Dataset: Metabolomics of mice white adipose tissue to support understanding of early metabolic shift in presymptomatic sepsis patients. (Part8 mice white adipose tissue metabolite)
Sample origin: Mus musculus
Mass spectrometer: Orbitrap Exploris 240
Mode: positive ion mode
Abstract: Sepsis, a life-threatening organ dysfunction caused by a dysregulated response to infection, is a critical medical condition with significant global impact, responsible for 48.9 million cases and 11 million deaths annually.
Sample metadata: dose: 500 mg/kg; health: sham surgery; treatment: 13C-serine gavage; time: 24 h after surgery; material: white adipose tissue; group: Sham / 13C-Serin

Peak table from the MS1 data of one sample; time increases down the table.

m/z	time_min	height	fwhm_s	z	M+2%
158.027	7.17	2.1e5	21	-	-
113.096	7.17	2.0e5	6	-	-
165.048	7.17	1.9e5	3	-	-
135.080	7.17	1.6e5	3	-	-
697.899	7.17	1.4e5	4	-	-
151.112	7.18	7.5e5	5	-	-
223.130	7.18	6.6e5	5	-	-
544.313	7.18	6.4e5	3	-	-
599.380	7.18	5.1e5	3	2	-
378.239	7.18	3.6e5	3	-	-
163.075	7.18	2.6e5	5	-	-
865.808	7.18	2.2e5	3	-	-
191.104	7.18	2.0e5	3	-	-
225.110	7.18	1.3e5	5	-	-
109.065	7.18	1.2e5	8	-	-
685.165	7.19	5.1e5	2	-	-
684.914	7.19	4.7e5	2	-	-
608.867	7.19	4.2e5	3	-	-
608.616	7.19	3.6e5	3	2	-
842.970	7.20	1.2e6	3	2	-
843.220	7.20	1.1e6	3	-	-
842.720	7.20	6.0e5	3	1	-
730.415	7.20	5.7e5	2	-	-
646.129	7.20	4.4e5	3	-	-
621.394	7.20	4.1e5	3	2	-
392.255	7.20	3.4e5	6	-	-
330.239	7.20	3.3e5	3	-	-
646.379	7.20	2.8e5	3	-	-
726.096	7.20	2.6e5	3	3	-
645.878	7.20	2.1e5	3	-	-
352.221	7.20	1.9e5	3	-	-
774.941	7.20	1.8e5	4	-	-
736.765	7.20	1.3e5	4	-	-
139.075	7.20	1.1e5	5	-	-
273.167	7.22	5.8e5	5	-	-
117.091	7.22	4.0e5	5	-	-
643.407	7.22	3.7e5	3	-	-
630.525	7.22	3.5e5	2	-	-
434.275	7.22	2.7e5	3	-	-
757.027	7.22	2.4e5	4	-	-
